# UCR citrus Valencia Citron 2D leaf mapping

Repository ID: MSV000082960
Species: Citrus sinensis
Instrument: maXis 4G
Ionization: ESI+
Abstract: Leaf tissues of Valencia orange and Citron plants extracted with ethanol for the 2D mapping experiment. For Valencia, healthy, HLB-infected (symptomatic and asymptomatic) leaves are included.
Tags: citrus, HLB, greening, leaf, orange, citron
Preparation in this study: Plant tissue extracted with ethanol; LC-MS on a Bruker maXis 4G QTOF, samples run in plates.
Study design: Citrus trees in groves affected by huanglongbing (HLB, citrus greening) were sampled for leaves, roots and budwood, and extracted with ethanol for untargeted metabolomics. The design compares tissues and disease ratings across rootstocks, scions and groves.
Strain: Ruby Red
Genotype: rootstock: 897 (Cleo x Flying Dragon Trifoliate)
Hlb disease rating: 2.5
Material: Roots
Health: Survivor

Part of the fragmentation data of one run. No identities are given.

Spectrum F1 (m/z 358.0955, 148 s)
149.022 83
161.024 56
167.033 39
177.054 999
178.060 120
179.030 66
219.062 203
220.066 46
229.082 55
237.075 460
238.086 68
286.071 182
287.069 46
328.090 38

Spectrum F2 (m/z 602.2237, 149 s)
175.057 39
189.078 73
190.087 116
207.064 61
216.104 54
234.112 999
235.114 201
396.164 231
602.225 664

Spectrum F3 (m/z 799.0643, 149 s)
207.066 202
219.022 96
235.021 125
245.009 99
247.027 131
263.019 110
273.001 103
274.010 134
319.008 267
337.018 868
338.029 138
433.057 91
463.051 105
799.063 999

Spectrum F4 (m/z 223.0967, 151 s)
84.946 114
121.029 999
122.038 122
134.034 198
158.967 185
159.034 97
159.077 105
159.981 160
165.005 110
174.983 97
182.985 257
208.055 131
216.964 223
219.051 118

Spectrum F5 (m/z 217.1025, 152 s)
103.052 36
121.064 999
122.068 84
134.060 764
135.062 97
193.059 52
217.103 92

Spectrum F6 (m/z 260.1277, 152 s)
158.058 72
188.069 521
189.073 81
202.056 74
205.049 121
210.090 91
227.074 112
228.075 67
229.049 425
236.948 86
242.120 344
243.112 141
254.962 72
260.129 999

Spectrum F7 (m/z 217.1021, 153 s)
121.064 999
122.069 113
134.060 822
135.063 74
152.069 55
161.034 76
193.058 50
217.100 130

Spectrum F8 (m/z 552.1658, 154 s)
162.023 47
175.039 97
179.049 110
187.038 105
203.070 999
204.075 105
229.086 98
245.080 198
320.096 48
423.123 332
424.125 91
477.135 164
511.195 62
552.166 695

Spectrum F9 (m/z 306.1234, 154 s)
130.065 229
177.065 59
189.060 45
198.078 45
203.080 43
220.094 40
222.090 52
232.098 43
248.091 51
249.102 552
250.106 51
273.090 51
282.097 54
306.124 999

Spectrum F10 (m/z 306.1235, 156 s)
130.064 452
156.031 82
177.076 77
187.112 104
189.997 115
218.086 86
222.086 88
249.102 820
250.098 77
251.049 75
261.059 82
273.087 271
282.096 110
306.124 999

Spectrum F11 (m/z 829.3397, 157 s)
127.038 193
175.038 270
207.065 400
208.071 168
224.106 336
235.024 504
246.002 152
319.021 190
337.018 425
365.056 333
552.210 155
588.233 228
827.096 999
829.340 837

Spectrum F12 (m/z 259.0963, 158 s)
115.056 34
158.981 35
172.949 40
189.055 96
201.041 38
203.076 40
205.049 77
227.057 71
229.048 283
234.949 60
243.066 45
244.072 98
245.082 37
259.097 999

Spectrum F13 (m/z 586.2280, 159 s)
147.043 66
174.091 59
175.040 127
200.105 32
207.065 306
208.068 45
218.117 275
336.144 36
380.170 924
381.172 224
382.177 36
586.228 999

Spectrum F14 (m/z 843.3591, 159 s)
121.064 79
127.039 31
152.107 114
207.064 49
224.106 403
225.109 95
242.117 31
271.082 34
566.222 51
584.237 33
602.242 291
603.248 81
620.245 37
843.352 999

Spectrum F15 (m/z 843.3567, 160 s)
105.033 93
121.065 124
127.041 78
152.104 147
207.064 61
224.106 514
225.111 153
242.122 85
271.085 75
566.221 85
584.232 60
602.246 229
603.248 85
843.356 999

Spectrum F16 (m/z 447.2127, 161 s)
81.032 24
91.054 41
97.027 22
121.063 66
134.060 472
135.065 26
152.109 151
203.069 18
241.001 19
278.101 20
296.115 66
423.699 22
429.214 24
447.212 999

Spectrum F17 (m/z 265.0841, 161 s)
131.046 138
147.044 171
163.085 115
175.039 525
176.043 303
187.042 272
191.033 859
192.038 528
203.025 129
203.070 907
204.072 999
219.019 112
245.070 135
263.092 298

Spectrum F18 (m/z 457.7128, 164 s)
208.063 214
229.085 351
234.121 180
265.091 253
276.132 161
319.660 151
328.062 166
333.128 175
369.148 453
408.177 224
430.501 156
441.026 156
455.147 234
455.192 999

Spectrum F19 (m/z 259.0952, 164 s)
135.078 34
143.090 36
157.961 45
189.054 93
193.046 46
201.053 58
205.050 66
217.054 81
227.066 74
229.049 265
243.064 63
244.078 46
252.952 121
259.097 999

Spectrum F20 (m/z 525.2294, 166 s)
145.058 60
173.083 180
200.073 173
201.079 76
203.044 68
218.080 264
289.051 572
344.117 83
345.120 60
362.131 80
481.238 150
493.130 59
523.225 86
525.233 999

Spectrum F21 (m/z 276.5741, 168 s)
119.049 191
147.045 260
175.038 301
179.020 150
185.012 170
203.021 215
207.064 999
221.034 172
222.045 312
234.954 181
242.063 196
245.036 126
256.059 513
265.079 181

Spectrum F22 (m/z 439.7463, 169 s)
112.089 106
145.052 98
175.028 92
224.107 199
239.148 95
274.106 95
319.714 104
369.205 154
383.716 129
389.162 95
412.091 123
437.125 104
437.846 115
439.749 999

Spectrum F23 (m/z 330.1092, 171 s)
85.029 122
195.044 138
212.074 158
226.067 133
234.064 192
237.028 340
287.073 144
289.088 214
298.089 979
305.069 410
307.096 861
309.025 162
316.097 999
317.096 165

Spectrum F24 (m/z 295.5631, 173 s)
131.044 155
143.001 137
175.039 219
189.055 999
203.075 302
217.080 187
219.007 141
241.056 229
245.081 547
259.097 533
260.100 189
284.051 695
293.058 772
294.062 195

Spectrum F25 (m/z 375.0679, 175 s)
107.084 28
119.048 76
135.114 39
136.120 26
147.045 243
148.049 34
159.120 25
169.025 104
181.067 24
195.133 52
229.030 551
230.037 51
364.154 28
375.070 999

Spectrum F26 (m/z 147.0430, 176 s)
91.052 48
119.032 16
119.049 109
123.020 19
123.963 22
128.948 19
130.006 23
147.043 999

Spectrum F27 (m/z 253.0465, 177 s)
120.034 26
156.972 27
159.003 25
175.918 39
184.966 35
190.072 43
198.934 25
204.038 31
234.136 45
234.755 25
234.947 43
236.095 36
246.080 25
253.048 999

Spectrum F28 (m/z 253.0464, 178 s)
98.975 61
148.116 84
160.115 59
177.006 87
177.123 49
192.139 79
201.002 55
211.063 64
220.132 76
234.943 185
237.028 116
248.124 79
250.080 67
253.048 999

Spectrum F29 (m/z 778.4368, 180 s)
159.106 18
195.112 20
207.063 51
213.092 27
237.132 19
244.099 20
334.190 50
351.214 29
375.146 23
520.269 21
750.424 31
751.445 23
761.399 25
778.437 999

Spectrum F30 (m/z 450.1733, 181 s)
91.054 72
105.032 59
113.021 254
121.027 61
149.099 67
191.059 89
206.081 164
207.067 61
250.916 55
285.114 62
288.123 739
289.113 89
448.173 123
450.174 999
